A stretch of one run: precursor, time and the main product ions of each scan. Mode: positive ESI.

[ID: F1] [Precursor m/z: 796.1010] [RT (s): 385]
# ProductMz intensity
184.073 84
623.500 11
624.502 8
747.493 13
748.503 10
784.587 100
785.589 91
//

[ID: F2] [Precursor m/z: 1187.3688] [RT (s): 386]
# ProductMz intensity
184.072 6
623.498 4
747.492 8
784.587 69
785.591 8
806.569 100
807.568 13
1187.368 23
//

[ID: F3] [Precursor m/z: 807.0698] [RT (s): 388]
# ProductMz intensity
146.982 10
184.073 100
185.077 7
601.521 16
602.524 10
623.501 92
624.503 68
747.495 91
748.498 80
784.585 23
785.592 18
786.595 12
787.599 5
807.070 25
//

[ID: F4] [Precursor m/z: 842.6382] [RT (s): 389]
# ProductMz intensity
184.073 10
784.588 100
842.639 24
//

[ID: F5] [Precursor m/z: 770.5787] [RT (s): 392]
# ProductMz intensity
184.074 14
579.538 14
580.539 19
581.544 100
629.542 5
734.571 8
753.556 12
756.557 10
//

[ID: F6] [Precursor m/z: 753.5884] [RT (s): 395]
# ProductMz intensity
184.073 1
387.286 1
388.279 1
478.331 5
551.509 2
570.517 10
579.542 1
580.533 4
581.543 2
611.540 1
612.498 1
625.434 1
694.516 16
713.444 1
734.554 1
734.576 2
740.554 1
753.582 100
//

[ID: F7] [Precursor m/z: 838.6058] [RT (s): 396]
# ProductMz intensity
184.073 42
185.076 7
186.077 6
653.550 5
697.481 6
756.556 48
782.569 100
//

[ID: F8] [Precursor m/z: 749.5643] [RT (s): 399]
# ProductMz intensity
364.261 39
365.265 31
385.274 74
386.279 100
509.282 6
608.515 38
731.527 6
//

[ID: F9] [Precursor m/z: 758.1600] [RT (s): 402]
# ProductMz intensity
184.073 100
185.077 4
//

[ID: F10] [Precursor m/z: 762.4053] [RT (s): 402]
# ProductMz intensity
125.000 8
184.073 100
185.076 52
186.077 30
760.165 13
//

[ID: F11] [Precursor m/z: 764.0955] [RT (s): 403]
# ProductMz intensity
184.073 100
185.076 41
186.078 34
187.081 5
579.536 30
//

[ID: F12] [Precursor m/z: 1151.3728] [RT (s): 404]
# ProductMz intensity
184.072 6
723.493 6
760.584 78
761.590 9
782.565 100
783.568 11
1151.367 24
//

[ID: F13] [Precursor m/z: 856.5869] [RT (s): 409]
# ProductMz intensity
184.073 2
651.537 1
673.516 11
797.509 14
798.603 1
811.612 1
856.590 100
//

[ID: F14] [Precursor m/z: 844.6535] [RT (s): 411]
# ProductMz intensity
184.072 10
786.602 100
844.649 28
//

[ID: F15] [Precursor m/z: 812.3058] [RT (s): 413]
# ProductMz intensity
125.000 6
184.073 100
185.076 38
186.078 14
810.018 8
//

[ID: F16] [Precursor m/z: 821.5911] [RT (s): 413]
# ProductMz intensity
184.073 28
194.057 10
628.539 8
649.520 10
773.511 13
787.608 5
808.585 5
809.594 5
810.600 100
811.606 10
//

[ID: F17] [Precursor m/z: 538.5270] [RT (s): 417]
# ProductMz intensity
252.272 5
264.268 59
281.054 15
282.049 5
282.280 9
283.050 23
328.967 6
417.034 8
490.498 6
502.500 9
505.102 22
520.158 5
520.510 100
521.130 6
521.147 12
538.534 9
//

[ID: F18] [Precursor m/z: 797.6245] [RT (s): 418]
# ProductMz intensity
184.074 11
185.077 1
592.539 1
608.572 4
614.522 2
625.518 1
628.541 3
738.515 4
749.505 2
786.605 18
787.609 2
797.617 100
//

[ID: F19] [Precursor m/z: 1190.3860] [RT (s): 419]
# ProductMz intensity
184.072 7
774.610 16
775.610 8
782.575 9
786.603 55
787.591 6
787.617 10
788.582 5
796.596 15
797.586 7
800.576 4
808.590 58
809.563 6
809.604 11
810.598 8
812.631 7
813.638 5
819.618 4
832.585 6
833.600 4
834.589 4
1190.385 100
//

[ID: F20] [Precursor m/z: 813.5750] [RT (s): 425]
# ProductMz intensity
125.000 8
184.073 100
184.962 5
185.075 40
525.375 5
811.029 25
//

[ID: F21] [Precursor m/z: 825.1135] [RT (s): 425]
# ProductMz intensity
184.073 100
185.077 8
812.624 22
813.620 33
814.629 23
815.634 7
825.120 10
//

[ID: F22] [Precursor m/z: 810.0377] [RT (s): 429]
# ProductMz intensity
184.073 100
750.568 6
762.598 5
763.608 5
784.584 19
785.586 13
807.640 5
//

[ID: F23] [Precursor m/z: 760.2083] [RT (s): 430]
# ProductMz intensity
184.074 100
185.076 10
//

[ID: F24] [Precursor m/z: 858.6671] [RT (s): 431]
# ProductMz intensity
184.073 8
675.532 7
799.527 10
800.619 100
//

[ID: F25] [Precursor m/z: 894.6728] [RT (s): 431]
# ProductMz intensity
184.073 7
812.615 11
836.617 100
//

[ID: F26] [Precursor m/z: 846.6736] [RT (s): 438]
# ProductMz intensity
184.074 10
788.619 100
846.671 21
//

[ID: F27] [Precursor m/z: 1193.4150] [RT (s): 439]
# ProductMz intensity
184.073 5
650.590 6
751.529 9
774.570 7
786.654 6
788.616 72
788.668 4
789.631 7
808.643 5
810.604 100
811.608 18
811.651 7
811.684 7
814.650 5
815.661 4
833.648 55
834.655 27
1193.405 62
//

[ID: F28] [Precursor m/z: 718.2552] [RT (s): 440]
# ProductMz intensity
184.075 100
185.073 22
429.373 34
445.348 21
445.374 43
488.447 15
577.555 29
579.545 75
603.515 6
611.254 13
616.177 26
617.164 11
617.196 33
627.277 13
629.265 13
700.550 10
700.591 21
718.256 5
//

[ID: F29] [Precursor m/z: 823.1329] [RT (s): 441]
# ProductMz intensity
184.073 58
627.528 7
650.605 8
651.586 13
682.591 6
751.534 13
752.521 7
774.571 10
774.597 6
775.553 6
775.600 13
776.577 6
777.536 13
808.634 14
809.643 5
810.606 100
811.613 85
811.695 11
812.616 41
812.670 11
814.643 13
823.129 50
//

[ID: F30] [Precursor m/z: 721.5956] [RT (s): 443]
# ProductMz intensity
579.538 10
580.540 100
//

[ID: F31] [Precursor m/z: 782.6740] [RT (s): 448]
# ProductMz intensity
184.074 7
264.270 21
584.579 14
602.590 50
620.599 8
764.645 100
//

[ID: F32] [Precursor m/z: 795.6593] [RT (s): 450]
# ProductMz intensity
612.567 52
736.562 100
//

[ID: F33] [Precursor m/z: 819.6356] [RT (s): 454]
# ProductMz intensity
184.073 19
621.604 5
638.613 5
639.616 37
656.621 16
657.624 100
678.588 5
761.593 24
//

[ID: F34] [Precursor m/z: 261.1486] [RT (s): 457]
# ProductMz intensity
59.067 14
98.975 100
99.978 19
160.002 64
174.109 6
201.021 40
244.123 15
244.186 22
//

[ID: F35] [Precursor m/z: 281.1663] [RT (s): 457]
# ProductMz intensity
121.028 4
122.031 4
123.034 4
149.024 63
150.027 84
151.029 100
205.088 4
206.090 8
207.091 18
281.166 32
//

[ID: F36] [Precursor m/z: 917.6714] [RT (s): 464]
# ProductMz intensity
652.603 5
776.595 14
816.656 7
835.668 88
917.671 100
//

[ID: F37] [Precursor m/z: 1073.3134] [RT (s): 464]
# ProductMz intensity
281.048 4
341.025 3
355.069 7
356.064 8
371.097 11
372.091 3
415.027 2
429.090 5
430.083 3
430.111 3
445.117 9
446.126 3
503.106 2
504.091 1
578.132 1
835.690 4
1013.553 2
1038.233 1
1038.257 2
1038.291 13
1039.623 2
1073.313 100
//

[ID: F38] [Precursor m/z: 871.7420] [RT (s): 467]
# ProductMz intensity
184.073 11
813.687 100
871.737 31
//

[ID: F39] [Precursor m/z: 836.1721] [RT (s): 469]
# ProductMz intensity
652.595 40
653.604 48
776.590 49
777.598 100
836.160 6
//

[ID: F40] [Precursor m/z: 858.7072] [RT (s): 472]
# ProductMz intensity
184.073 8
678.639 9
696.634 9
696.661 15
717.631 7
793.580 5
798.532 4
800.655 100
858.699 31
//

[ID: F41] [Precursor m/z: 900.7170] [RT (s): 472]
# ProductMz intensity
184.073 11
813.686 28
840.527 5
842.668 100
//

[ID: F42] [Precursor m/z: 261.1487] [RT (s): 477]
# ProductMz intensity
88.109 7
98.976 100
99.982 11
100.956 7
100.973 12
140.003 14
141.007 29
159.001 15
159.034 15
159.998 40
160.012 9
160.037 10
160.051 9
174.113 9
184.100 27
188.150 13
201.033 10
226.139 42
226.192 10
243.175 14
244.123 11
261.152 11
//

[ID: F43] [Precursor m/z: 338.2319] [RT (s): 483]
# ProductMz intensity
59.063 100
60.065 20
60.083 20
88.113 5
321.258 7
321.322 12
//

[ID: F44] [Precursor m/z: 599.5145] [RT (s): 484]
# ProductMz intensity
59.061 15
59.070 2
133.067 2
209.108 2
221.073 4
231.098 20
301.143 4
321.116 5
413.264 3
597.550 7
599.512 100
//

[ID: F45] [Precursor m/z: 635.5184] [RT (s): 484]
# ProductMz intensity
59.063 100
133.078 15
291.234 45
301.131 34
347.268 49
351.266 37
357.194 50
369.370 38
446.376 83
618.440 25
618.462 16
633.439 33
633.500 33
//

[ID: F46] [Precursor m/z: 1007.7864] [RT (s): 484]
# ProductMz intensity
413.268 68
616.568 7
617.517 98
1007.793 100
//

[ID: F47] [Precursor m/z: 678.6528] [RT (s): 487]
# ProductMz intensity
59.062 9
88.113 1
264.261 1
291.226 1
370.357 2
580.536 11
602.578 2
602.616 1
618.197 2
618.480 1
620.597 1
643.500 1
643.538 2
643.597 2
660.634 1
661.455 2
676.459 2
678.649 100
//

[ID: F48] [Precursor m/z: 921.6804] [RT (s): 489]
# ProductMz intensity
301.141 11
643.531 100
921.687 34
//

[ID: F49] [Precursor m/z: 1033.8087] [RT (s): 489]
# ProductMz intensity
413.266 30
642.583 10
643.528 100
1033.809 70
//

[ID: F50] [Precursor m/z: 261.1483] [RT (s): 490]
# ProductMz intensity
59.061 22
98.975 100
99.978 46
139.999 20
140.994 9
141.005 21
158.997 18
159.003 7
159.034 40
160.000 11
200.020 11
201.029 24
201.091 8
205.128 15
//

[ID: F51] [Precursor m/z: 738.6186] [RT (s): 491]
# ProductMz intensity
161.135 3
317.211 4
369.354 67
370.344 4
439.360 3
577.518 4
579.548 5
580.538 9
580.563 3
703.578 12
721.575 18
721.604 3
738.610 100
//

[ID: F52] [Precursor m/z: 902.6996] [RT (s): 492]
# ProductMz intensity
184.072 7
719.596 2
815.699 24
820.672 5
842.648 2
843.600 4
844.681 16
902.698 100
//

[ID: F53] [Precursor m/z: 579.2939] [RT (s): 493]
# ProductMz intensity
301.141 100
579.292 20
//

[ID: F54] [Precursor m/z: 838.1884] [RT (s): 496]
# ProductMz intensity
614.631 4
654.619 48
655.624 47
778.610 93
779.612 100
838.188 25
//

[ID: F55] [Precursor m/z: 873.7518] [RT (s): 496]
# ProductMz intensity
184.073 15
786.603 16
815.703 100
//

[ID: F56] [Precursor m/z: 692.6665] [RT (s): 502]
# ProductMz intensity
301.139 31
302.145 21
413.267 69
414.269 100
692.668 33
//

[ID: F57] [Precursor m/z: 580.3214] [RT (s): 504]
# ProductMz intensity
301.140 100
302.144 99
//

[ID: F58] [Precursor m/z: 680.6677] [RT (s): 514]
# ProductMz intensity
495.269 16
551.329 20
607.390 30
663.456 100
680.666 60
//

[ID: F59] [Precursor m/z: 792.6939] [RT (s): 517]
# ProductMz intensity
88.113 44
184.071 15
310.309 100
385.273 63
491.373 20
491.488 7
493.388 44
519.400 16
577.535 7
603.532 21
603.552 15
607.562 33
641.556 37
651.540 8
757.582 6
757.630 15
774.538 16
774.574 8
775.554 8
775.601 14
775.635 27
790.137 11
//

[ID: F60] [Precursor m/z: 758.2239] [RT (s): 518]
# ProductMz intensity
147.066 1
184.073 8
207.034 1
221.084 2
281.052 12
295.106 1
326.967 1
341.018 5
355.071 4
415.038 4
429.089 7
503.110 11
758.224 100
//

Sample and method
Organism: Mus musculus
Study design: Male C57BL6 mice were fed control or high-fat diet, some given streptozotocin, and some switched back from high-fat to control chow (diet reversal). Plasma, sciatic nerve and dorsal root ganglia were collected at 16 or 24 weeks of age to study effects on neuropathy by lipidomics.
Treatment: high-fat diet, diet reversed to control
Time: 24 weeks of age
Material: plasma
Strain: C57BL/6
Project: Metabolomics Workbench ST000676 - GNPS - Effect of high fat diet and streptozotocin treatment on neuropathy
